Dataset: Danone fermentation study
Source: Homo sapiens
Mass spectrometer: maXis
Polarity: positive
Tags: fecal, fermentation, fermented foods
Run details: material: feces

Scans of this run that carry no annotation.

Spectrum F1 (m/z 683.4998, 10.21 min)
{81.0302, 0.351},{99.0794, 0.548},{101.0947, 0.366},{115.0770, 0.339},{117.0909, 0.895},{157.1222, 0.353},{175.1323, 0.437},{186.1215, 0.453},{233.1720, 0.410},{247.8304, 0.437},{267.1786, 0.493},{273.1871, 0.440},{337.1073, 0.530},{363.9212, 0.388},{365.1368, 0.552},{366.1383, 0.480},{380.2488, 0.461},{389.2517, 0.759},{409.2632, 0.425},{409.7671, 0.339},{438.2901, 0.351},{447.2911, 0.656},{467.3069, 0.712},{496.3251, 0.539},{496.8321, 0.443},{505.3363, 0.748},{563.3778, 1.000},{621.4161, 0.500},{679.4614, 0.911},{680.4623, 0.579}

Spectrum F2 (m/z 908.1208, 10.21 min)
{87.0435, 0.040},{101.0688, 0.048},{160.8142, 0.065},{247.1670, 0.043},{337.1003, 0.040},{371.2462, 0.055},{467.3242, 0.058},{503.3229, 0.048},{597.4142, 0.058},{669.4380, 0.044},{687.8042, 0.047},{698.4584, 0.046},{701.5066, 0.044},{719.4761, 0.052},{730.6367, 0.052},{739.5794, 0.048},{775.4156, 0.081},{776.4244, 0.047},{856.0989, 0.044},{863.5689, 0.055},{864.5834, 0.048},{870.4459, 0.043},{879.0747, 0.055},{881.2452, 0.054},{885.1341, 0.099},{885.6382, 0.044},{885.8351, 0.041},{886.1184, 0.065},{901.4982, 0.057},{904.1559, 0.066},{904.6195, 0.094},{905.1439, 0.367},{905.6423, 0.287},{906.1439, 0.167},{906.4930, 0.046},{908.1200, 1.000}

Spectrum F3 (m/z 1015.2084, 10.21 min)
{81.0304, 0.124},{87.0437, 0.162},{99.0787, 0.269},{101.0950, 0.151},{115.0722, 0.192},{117.0912, 0.258},{157.1224, 0.181},{186.1268, 0.192},{255.1580, 0.149},{337.1018, 0.120},{371.2369, 0.199},{447.2898, 0.247},{487.3188, 0.135},{503.3203, 0.118},{505.3325, 0.301},{563.3744, 0.332},{621.4199, 0.314},{677.4442, 0.144},{679.4573, 0.376},{737.4968, 0.245},{738.5044, 0.179},{793.5397, 0.155},{795.5438, 0.459},{796.5376, 0.227},{853.5888, 0.229},{911.6440, 0.203},{913.6403, 0.131},{969.6685, 0.155},{970.6703, 0.142},{994.6733, 0.194},{995.1751, 0.314},{1012.7221, 0.225},{1013.2336, 0.229},{1015.2080, 1.000}

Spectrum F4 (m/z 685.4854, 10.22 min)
{87.0444, 0.417},{99.0805, 0.402},{117.0907, 0.525},{157.1229, 0.430},{175.1302, 0.444},{186.1234, 0.395},{215.1443, 0.265},{233.1723, 0.320},{244.1681, 0.425},{247.8309, 0.521},{267.1777, 0.571},{273.1854, 0.480},{286.8582, 0.454},{305.8704, 0.320},{380.2454, 0.272},{389.2512, 0.648},{409.2714, 0.502},{409.7653, 0.257},{438.2881, 0.553},{447.2908, 0.729},{467.3097, 0.340},{496.3291, 0.343},{505.3325, 0.392},{525.3479, 0.266},{525.8513, 0.266},{563.3739, 0.536},{621.4202, 0.676},{679.4630, 0.834},{679.8088, 0.319},{680.4651, 0.253},{685.4823, 1.000}

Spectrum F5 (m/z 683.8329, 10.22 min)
{81.0306, 0.406},{87.0432, 0.510},{99.0797, 0.608},{101.0954, 0.415},{117.0914, 0.681},{157.1218, 0.457},{175.1346, 0.474},{186.1262, 0.596},{215.1458, 0.382},{233.1734, 0.453},{244.1657, 0.378},{247.8279, 0.531},{248.1655, 0.483},{267.1766, 0.572},{305.8746, 0.572},{325.2184, 0.610},{331.2249, 0.435},{365.1359, 0.511},{366.1404, 0.520},{380.2466, 0.375},{389.2532, 0.451},{409.2673, 0.790},{438.2881, 0.464},{447.2921, 0.837},{467.3104, 0.438},{496.3305, 0.436},{505.3318, 0.479},{554.3715, 0.382},{563.3791, 0.579},{621.4219, 0.789},{679.4641, 1.000},{680.4709, 0.358}

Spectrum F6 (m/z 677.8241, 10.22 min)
{81.0310, 0.062},{99.0811, 0.066},{115.0735, 0.057},{117.0912, 0.163},{157.1213, 0.057},{175.1337, 0.130},{186.1269, 0.098},{244.1680, 0.053},{247.8284, 0.120},{248.1631, 0.084},{267.1784, 0.136},{273.1838, 0.058},{302.2062, 0.073},{305.8699, 0.063},{313.2035, 0.048},{331.2302, 0.055},{337.1025, 0.440},{338.1073, 0.136},{365.1372, 1.000},{366.1393, 0.226},{380.2475, 0.113},{389.2617, 0.066},{409.2664, 0.111},{409.7704, 0.095},{438.2938, 0.140},{447.2919, 0.100},{467.8090, 0.106},{487.3252, 0.050},{496.3277, 0.074},{496.8351, 0.054},{505.3341, 0.081},{525.3521, 0.049},{525.8477, 0.044},{564.3848, 0.045},{663.4584, 0.063},{675.4819, 0.088}

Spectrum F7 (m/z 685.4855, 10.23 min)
{81.0305, 0.451},{87.0438, 0.564},{117.0900, 0.812},{175.1322, 0.496},{186.1267, 0.364},{215.1464, 0.451},{233.1739, 0.388},{244.1676, 0.406},{267.1780, 0.379},{305.8720, 0.398},{313.1965, 0.305},{344.8987, 0.298},{380.2488, 0.362},{383.2614, 0.299},{389.2517, 0.626},{409.2646, 0.435},{429.2862, 0.358},{438.2864, 0.562},{447.2955, 0.676},{467.3063, 0.492},{496.3327, 0.416},{505.3301, 0.486},{525.3480, 0.367},{563.3781, 0.625},{564.3845, 0.299},{621.4234, 0.429},{622.4189, 0.306},{679.4659, 1.000},{679.8034, 0.299},{680.4667, 0.484}

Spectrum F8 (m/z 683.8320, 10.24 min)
{81.0304, 0.423},{87.0441, 0.540},{99.0807, 0.560},{117.0901, 0.489},{157.1198, 0.418},{175.1322, 0.680},{186.1234, 0.457},{233.1740, 0.483},{244.1670, 0.418},{247.8299, 0.467},{267.1779, 0.412},{286.8584, 0.520},{305.8725, 0.795},{306.2069, 0.484},{331.2078, 0.337},{351.2216, 0.337},{365.1337, 0.344},{380.2480, 0.422},{389.2517, 0.693},{409.2668, 0.378},{438.2874, 0.520},{438.7941, 0.401},{447.2929, 0.733},{467.3081, 0.492},{496.3305, 0.368},{505.3313, 0.611},{563.3762, 0.750},{621.4182, 0.711},{679.4566, 1.000},{680.4634, 0.474}

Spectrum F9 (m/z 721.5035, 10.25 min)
{117.0914, 0.028},{383.1393, 0.036},{419.2549, 0.116},{420.2559, 0.045},{439.2027, 0.053},{495.2623, 0.053},{496.2735, 0.020},{551.3358, 0.081},{552.3287, 0.024},{607.3983, 0.068},{663.4553, 0.086},{664.4572, 0.083},{675.4932, 0.464},{676.5000, 0.150},{677.5021, 0.051},{685.4372, 1.000},{686.4391, 0.078},{721.5080, 0.227}

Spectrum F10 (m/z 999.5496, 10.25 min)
{117.0934, 0.022},{337.1047, 1.000},{338.1084, 0.174},{685.4405, 0.158},{686.4365, 0.085}

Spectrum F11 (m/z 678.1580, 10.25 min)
{87.0447, 0.102},{99.0798, 0.104},{117.0907, 0.241},{175.1332, 0.151},{215.1434, 0.123},{233.1741, 0.177},{247.8320, 0.184},{251.0452, 0.136},{327.0807, 0.114},{337.1037, 0.309},{342.2238, 0.118},{365.1363, 1.000},{366.1386, 0.172},{371.2430, 0.103},{380.2495, 0.154},{383.1443, 0.233},{389.2509, 0.193},{409.2644, 0.138},{438.7945, 0.116},{439.2040, 0.384},{447.2914, 0.164},{467.3084, 0.232},{467.8110, 0.107},{495.2667, 0.424},{496.2720, 0.113},{496.3325, 0.140},{505.3391, 0.144},{551.3267, 0.469},{553.3586, 0.106},{563.3710, 0.100},{607.3940, 0.287},{621.4199, 0.102},{663.4559, 0.527},{664.4608, 0.193},{675.4520, 0.103},{675.4960, 0.184}

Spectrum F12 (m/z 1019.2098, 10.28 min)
{87.0430, 0.011},{99.0801, 0.007},{186.1234, 0.006},{331.2064, 0.008},{371.2390, 0.008},{389.2532, 0.012},{447.2915, 0.016},{448.2856, 0.006},{505.3419, 0.013},{545.3665, 0.007},{563.3766, 0.017},{621.4177, 0.015},{622.4260, 0.007},{679.4619, 0.028},{680.4581, 0.009},{735.4985, 0.006},{737.5021, 0.024},{738.5128, 0.014},{795.5478, 0.025},{796.5499, 0.008},{853.5913, 0.018},{854.5877, 0.007},{911.6288, 0.015},{912.6266, 0.013},{969.6689, 0.014},{970.6895, 0.006},{994.6811, 0.012},{995.1772, 0.006},{1015.2048, 0.019},{1015.7141, 0.019},{1016.2262, 0.095},{1016.5703, 0.006},{1016.7334, 0.112},{1017.2354, 0.075},{1017.6832, 0.140},{1019.2095, 1.000}
